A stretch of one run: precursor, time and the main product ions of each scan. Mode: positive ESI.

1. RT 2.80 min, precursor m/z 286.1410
70.064:20
71.069:4
83.062:7
83.092:12
93.057:7
97.064:5
107.053:7
112.112:7
116.072:100
117.071:7
119.975:6
123.052:11
127.097:12
136.067:5
143.118:6
144.109:13
145.062:6
168.083:8
174.094:7
175.090:6
177.115:6
186.061:8
196.043:5
197.059:7
200.074:5
201.102:13
203.091:7
210.149:5
211.152:5
214.071:5
226.091:9
240.123:15
241.094:8
243.086:5
257.097:5
268.079:7

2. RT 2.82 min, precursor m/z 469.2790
122.086:8
132.098:5
144.084:6
144.105:5
151.118:17
167.121:6
169.134:7
178.090:6
185.168:9
196.112:6
212.163:5
213.121:5
218.126:5
223.087:6
224.156:10
231.173:100
232.176:15
244.166:5
245.090:7
280.087:8
282.049:5
284.145:7
292.116:5
303.181:7
304.139:10
308.175:6
320.160:6
326.101:6
357.214:7
364.162:9
364.231:6
373.063:10
373.234:8
378.107:7
378.208:7
451.131:6

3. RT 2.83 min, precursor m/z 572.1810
86.097:8
108.052:9
120.078:9
152.053:8
156.078:8
162.085:10
200.097:21
217.108:8
231.126:9
256.128:13
262.123:13
264.057:8
270.121:16
280.108:9
285.055:8
325.160:8
327.742:10
342.071:8
364.163:14
406.172:10
408.133:12
410.146:100
410.166:92
411.157:25
413.095:12
427.199:8
435.723:8
450.050:8
473.191:15
491.155:9
509.178:8
512.189:11
514.120:9
529.189:12
537.234:8
556.227:14

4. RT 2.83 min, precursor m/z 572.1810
102.054:9
147.043:9
166.055:11
179.131:10
197.080:13
213.127:5
214.107:10
225.131:5
228.180:5
229.146:6
244.095:5
259.087:8
267.100:5
276.130:18
279.098:5
284.172:6
320.112:6
320.127:8
329.214:5
334.197:9
370.235:9
373.179:5
388.170:9
410.142:100
410.157:22
424.203:14
426.269:6
435.113:11
436.204:8
439.266:8
479.895:9
484.139:9
528.213:8
555.224:10
555.240:7
560.791:7

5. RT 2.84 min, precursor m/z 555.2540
210.116:4
231.167:5
309.183:100
310.186:11
339.193:17
340.198:4
357.204:9
375.215:10
376.215:5

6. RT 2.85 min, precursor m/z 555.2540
210.110:5
210.120:5
231.177:10
309.181:100
310.181:9
339.188:18
357.204:9
358.204:6
375.203:4
375.217:7
376.218:5

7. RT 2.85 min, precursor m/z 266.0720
91.058:18
119.046:31
119.054:39
120.047:4
120.056:4
120.083:4
132.041:5
147.046:100
148.048:18
149.059:4
152.077:5
184.897:7
207.110:6

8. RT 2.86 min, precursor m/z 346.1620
67.063:10
69.071:10
86.097:100
87.104:17
96.087:8
117.053:15
119.087:16
120.085:9
135.083:8
142.026:11
154.047:11
155.061:10
175.034:8
182.116:9
184.139:9
186.091:12
200.189:14
201.123:16
203.049:8
212.211:8
219.963:11
231.107:12
232.076:9
233.154:10
234.150:9
238.077:8
250.152:14
264.071:8
264.198:14
286.114:8
287.107:8
288.146:9
295.116:12
301.124:13
304.190:14
346.158:14

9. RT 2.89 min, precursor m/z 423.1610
70.065:100
71.072:7
84.045:9
112.088:26
112.094:9
120.080:6
120.086:10
126.056:4
127.040:5
213.087:5
292.135:6
326.177:8
358.658:6
367.175:4

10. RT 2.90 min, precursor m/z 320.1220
80.051:7
82.031:6
87.058:5
108.081:6
114.060:6
121.028:9
128.076:11
129.077:6
132.086:6
143.061:5
148.065:6
153.057:6
157.067:9
160.077:13
163.059:7
164.061:6
164.116:8
186.980:6
188.109:100
201.121:6
211.148:8
215.088:7
216.098:6
224.132:6
228.039:6
233.109:6
238.079:6
254.179:6
256.134:17
260.132:10
264.108:8
275.112:9
276.113:6
285.203:12
303.146:17
303.203:11

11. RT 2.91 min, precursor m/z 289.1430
84.076:4
84.084:24
88.046:5
100.043:5
120.078:5
120.085:5
130.089:100
143.108:4
144.102:6
150.090:6
154.083:5
157.094:8
158.088:5
162.056:6
188.085:5
189.136:5
197.104:6
209.133:9
212.130:6
226.118:10
227.135:7
231.108:4
247.089:4
253.105:11

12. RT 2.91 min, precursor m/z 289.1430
79.051:13
84.083:51
93.072:8
95.088:7
98.990:9
102.091:11
107.048:10
107.087:8
112.113:8
112.119:11
116.014:7
116.033:7
116.079:11
118.066:12
123.102:18
128.068:28
130.080:35
130.088:100
130.094:96
131.090:11
134.067:9
134.100:7
135.036:7
136.076:7
140.059:10
151.056:9
162.975:12
163.048:9
184.130:7
190.072:12
192.149:16
194.120:9
212.092:7
225.132:11
241.098:7
243.037:7

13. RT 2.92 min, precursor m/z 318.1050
85.031:11
91.053:10
96.050:5
114.055:6
115.047:5
119.088:7
120.082:7
121.030:5
130.090:7
131.048:7
133.066:7
133.104:6
136.062:5
145.066:36
153.049:9
158.082:6
159.066:11
161.065:6
169.063:7
179.106:7
179.114:5
188.109:100
199.100:5
209.183:5
214.126:64
215.121:8
215.135:7
217.101:6
228.107:14
239.122:5
254.082:6
255.093:5
258.123:9
273.130:10
300.105:7
300.120:34

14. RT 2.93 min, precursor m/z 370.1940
69.037:12
97.082:9
101.043:20
107.087:13
110.080:9
112.112:19
114.092:64
119.094:16
123.087:8
135.104:9
143.085:9
149.138:11
170.082:7
171.120:8
176.103:8
187.121:8
190.159:100
191.158:9
198.049:7
202.093:12
208.176:54
209.177:10
212.140:30
223.109:12
224.099:12
225.062:12
226.119:8
227.177:10
239.106:7
248.151:13
255.037:9
270.166:7
281.170:10
306.198:13
352.176:10
370.189:13

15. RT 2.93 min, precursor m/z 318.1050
85.028:6
85.033:6
145.064:21
153.055:4
160.078:6
188.107:100
188.116:21
189.112:10
198.086:5
214.124:28
228.105:10
254.081:7
258.116:6
258.128:6
259.195:4
272.134:5
300.121:8
300.143:8

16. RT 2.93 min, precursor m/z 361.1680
86.103:9
94.070:10
108.046:10
116.070:10
120.047:7
124.084:7
126.057:18
144.069:16
144.088:6
154.093:9
160.043:11
164.105:15
167.129:8
182.043:9
182.116:27
186.115:10
188.082:6
189.046:7
194.096:10
200.131:100
206.053:8
207.134:8
226.103:8
229.161:10
230.185:7
234.029:8
246.152:6
250.105:7
261.130:6
261.147:11
262.113:9
271.154:8
272.138:11
276.149:9
307.160:9
326.193:9

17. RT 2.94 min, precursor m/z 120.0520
51.023:9
77.039:100
78.040:7
78.045:6
91.056:14
102.045:8
103.054:49
103.066:24
118.066:15

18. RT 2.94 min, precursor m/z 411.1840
72.080:4
118.092:5
122.062:7
132.042:5
132.048:9
149.071:27
182.043:4
188.089:4
224.128:4
225.120:8
231.153:7
249.090:4
249.103:10
249.160:100
249.171:29
250.172:16
251.131:6
251.145:20
252.141:5
260.067:5
261.151:5
262.167:4
264.181:4
269.106:4
279.136:4
293.082:5
293.154:5
339.122:5
339.202:4
393.209:6

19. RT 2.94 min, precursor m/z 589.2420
171.080:5
244.096:13
264.098:5
265.149:9
265.164:7
343.166:100
344.138:5
344.164:13
357.124:4
373.124:5
373.177:22
373.190:6
385.160:6
391.188:14
392.192:6
393.688:5
401.155:5
409.186:4
409.197:14

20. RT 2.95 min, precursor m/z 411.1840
82.071:6
100.111:5
114.100:9
121.032:6
135.930:5
149.072:34
227.020:10
231.146:14
232.164:9
248.088:7
248.104:11
249.161:100
250.165:23
251.139:9
255.134:5
261.148:5
310.182:5
320.162:9
341.184:5
369.233:5
375.277:8
394.204:7

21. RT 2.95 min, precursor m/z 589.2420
218.138:6
244.097:12
265.145:4
265.160:10
297.186:4
343.167:100
344.173:8
373.181:12
391.186:7
392.218:5
409.203:18
410.182:4

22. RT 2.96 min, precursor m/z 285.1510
75.058:10
85.032:10
86.100:18
94.070:10
96.064:11
114.096:10
116.073:27
126.057:21
128.071:11
130.069:10
135.099:10
143.115:20
143.137:11
145.096:19
152.098:12
154.124:9
175.089:10
177.142:53
186.091:13
191.085:14
191.155:11
193.138:10
195.125:21
202.975:9
219.135:12
219.152:50
221.163:19
238.171:9
249.161:100
249.170:29
250.168:9
253.108:9
256.046:13
267.172:20
267.184:13
268.182:13

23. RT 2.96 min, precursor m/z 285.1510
70.064:11
81.041:8
86.098:32
91.054:8
95.061:8
95.069:11
107.047:11
108.074:13
116.069:21
116.075:29
129.078:9
129.118:12
143.125:61
146.074:16
150.080:11
154.094:11
167.069:14
175.126:9
177.139:50
177.150:35
200.075:8
205.172:8
212.070:16
213.124:9
219.152:80
220.150:12
221.167:20
228.162:9
231.156:8
237.162:38
238.097:22
241.159:8
249.164:100
249.179:23
267.092:17
267.167:21

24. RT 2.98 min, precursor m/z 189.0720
70.066:15
91.056:8
92.048:9
93.043:10
94.069:11
98.989:10
105.050:8
105.070:11
106.058:10
107.046:12
116.045:17
116.067:11
117.057:10
118.068:16
120.044:71
122.923:11
133.018:15
142.078:14
143.069:19
144.048:58
146.086:8
146.094:10
147.011:10
147.106:11
148.113:13
157.084:14
159.095:19
161.071:11
166.902:12
173.070:20
173.077:22
174.080:100
175.080:38
175.134:10
178.969:8
187.056:14

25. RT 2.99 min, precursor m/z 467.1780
82.074:44
86.094:42
136.079:18
156.080:24
157.055:19
157.072:28
158.086:24
159.079:17
184.074:21
188.073:78
200.079:22
203.082:39
210.053:22
213.135:39
239.110:27
243.116:24
251.116:26
288.197:58
293.109:25
295.010:29
296.104:23
302.053:37
306.205:100
308.207:37
318.110:24
319.122:21
321.147:21
338.093:22
350.185:25
369.025:22
406.253:25
428.059:18
431.136:19
436.196:20
450.156:26
451.107:50

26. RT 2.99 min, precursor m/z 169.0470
69.983:7
80.946:6
103.059:6
115.049:29
115.056:100
116.053:10
127.052:6
128.067:7
140.046:6
140.055:6
141.051:6
142.066:28
144.054:8
144.079:9
152.038:6

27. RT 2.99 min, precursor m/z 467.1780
86.095:35
106.059:34
114.059:29
116.074:25
130.044:38
136.074:35
156.115:39
157.061:32
189.119:34
201.123:59
206.079:27
229.096:36
240.086:27
246.981:29
249.173:28
251.096:73
251.108:100
252.120:35
258.119:24
258.182:30
264.096:33
273.013:23
282.188:25
306.164:25
306.209:41
309.068:24
309.115:36
309.129:34
339.209:55
365.219:27
379.171:25
390.753:28
404.060:43
405.275:53
439.187:36
449.204:63

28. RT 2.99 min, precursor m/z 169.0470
69.929:6
74.012:6
79.052:6
82.070:9
86.944:6
86.956:15
89.038:8
95.085:6
109.030:6
115.054:100
115.067:15
117.058:7
128.065:6
134.022:6
137.068:6
141.054:6
141.067:6
143.049:6
143.070:9

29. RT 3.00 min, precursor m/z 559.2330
109.029:12
136.047:14
161.099:10
172.163:29
178.132:8
182.078:8
193.954:10
212.133:10
233.126:9
268.080:10
275.184:16
280.123:9
281.129:10
299.031:10
300.156:13
310.101:9
311.136:14
314.121:10
321.051:10
355.141:8
358.182:11
376.237:8
379.201:11
392.199:20
399.193:18
410.195:38
414.196:9
422.666:23
433.149:9
496.166:8
499.227:10
511.192:10
514.081:8
516.273:9
541.249:100
542.244:25

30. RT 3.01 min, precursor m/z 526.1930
99.048:16
102.064:11
103.043:8
121.033:18
127.041:11
136.062:52
136.069:22
139.090:8
140.118:9
143.127:16
152.065:15
199.117:8
213.124:23
219.017:10
220.119:100
221.121:21
221.131:8
224.085:14
225.142:10
227.101:11
228.090:22
242.122:16
284.193:10
317.182:13
319.118:8
319.173:14
338.211:10
339.112:9
339.144:11
383.177:9
384.172:9
391.266:15
394.150:9
508.269:10
509.172:8
526.195:12

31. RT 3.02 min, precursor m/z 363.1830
105.073:5
106.075:6
120.078:4
124.056:5
124.111:12
129.101:5
132.081:9
136.062:6
150.092:78
151.099:8
152.106:15
164.106:14
168.102:13
168.112:12
174.075:5
182.120:6
182.133:5
186.113:47
186.125:17
196.097:5
200.132:5
210.110:14
210.123:9
214.995:8
224.123:4
228.111:4
241.155:6
256.149:5
263.175:12
271.100:9
285.101:12
299.066:4
309.183:100
310.182:4
345.087:4
345.212:5

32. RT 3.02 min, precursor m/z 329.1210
68.051:5
70.067:23
77.040:6
82.055:8
91.057:10
101.072:8
103.059:8
110.076:5
111.081:7
112.080:6
116.069:9
116.076:7
120.080:100
120.087:26
130.092:7
133.056:6
136.067:9
136.077:13
142.125:5
143.020:6
143.114:6
165.043:6
165.062:13
171.114:8
175.091:6
187.136:14
187.150:25
200.086:7
200.104:8
208.065:8
214.152:11
215.141:8
224.150:6
254.113:10
269.087:6
293.129:9

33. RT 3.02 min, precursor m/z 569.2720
169.099:6
187.106:8
210.113:5
228.157:5
240.113:6
241.095:5
245.185:18
272.996:7
323.197:100
324.202:18
325.226:5
353.204:18
370.148:7
371.223:19
382.153:10
384.174:4
388.226:8
389.240:6
402.189:5
412.176:4
533.277:6
551.202:5
551.279:7
551.295:6
553.226:7

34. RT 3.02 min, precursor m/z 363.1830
72.082:13
114.091:9
120.086:6
121.032:6
126.090:7
131.057:10
136.077:5
143.037:6
150.092:71
150.103:20
152.110:31
166.057:6
168.101:26
168.125:5
169.106:6
176.111:10
184.134:5
186.116:90
187.115:7
195.158:7
204.125:8
205.129:9
210.116:36
214.143:5
241.159:6
246.132:6
250.131:9
263.176:9
263.188:8
302.173:8
302.192:5
303.138:5
309.181:100
310.181:8
346.182:16
346.199:7

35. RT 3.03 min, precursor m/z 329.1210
70.067:10
109.062:11
116.067:16
116.075:16
116.081:14
119.049:9
120.085:100
128.073:16
161.079:8
161.086:8
166.051:11
169.082:8
187.140:17
187.154:44
188.055:8
198.098:13
200.105:9
209.156:8
224.092:15
225.082:13
230.060:11
231.073:10
238.106:10
240.120:18
241.042:10
247.115:22
267.171:16
269.137:14
271.161:15
277.081:10
283.034:8
285.159:13
302.124:9
312.195:11
318.023:10
329.124:19

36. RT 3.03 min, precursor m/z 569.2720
86.100:7
245.184:8
323.198:100
324.198:12
389.230:14
438.214:7
452.117:5
454.235:5
569.268:6

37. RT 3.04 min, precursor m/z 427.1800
147.047:16
150.093:22
150.101:5
182.130:4
216.121:9
216.130:5
231.143:5
244.097:11
246.102:8
265.158:5
292.115:4
297.166:10
314.094:5
343.168:100
344.168:10
344.185:8
373.180:16
391.165:4
391.201:4
427.178:5

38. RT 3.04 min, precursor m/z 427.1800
147.044:17
150.089:14
150.098:11
198.112:5
216.126:18
244.100:8
343.165:100
344.165:7
344.180:5
355.187:4
373.176:6
391.187:11
392.191:4

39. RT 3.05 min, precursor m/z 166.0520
77.041:5
78.041:5
80.949:10
84.962:100
85.038:7
85.069:7
85.076:8
91.060:22
94.032:7
103.054:9
110.045:5
110.060:7
119.076:9
120.085:15
122.095:7
123.068:11
133.016:5
135.090:5
164.027:5

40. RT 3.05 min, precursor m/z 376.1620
70.065:9
100.051:9
109.102:12
112.048:9
116.076:17
129.071:12
130.033:14
131.052:11
133.107:9
134.028:9
136.060:22
137.068:19
139.051:12
145.105:10
148.043:14
149.030:15
169.135:100
170.143:13
173.124:9
214.151:9
229.157:34
233.133:58
233.143:25
234.138:11
244.111:12
244.121:12
250.059:22
264.147:9
278.170:24
296.158:11
296.188:10
315.110:10
315.138:11
340.216:17
340.293:9
358.203:9

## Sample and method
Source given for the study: cover crops
Preparation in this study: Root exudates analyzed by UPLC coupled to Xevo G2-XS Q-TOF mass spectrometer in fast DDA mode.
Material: root exudate
Dataset: CoverCrop RootExudates LCMS/MS DDA
Accession: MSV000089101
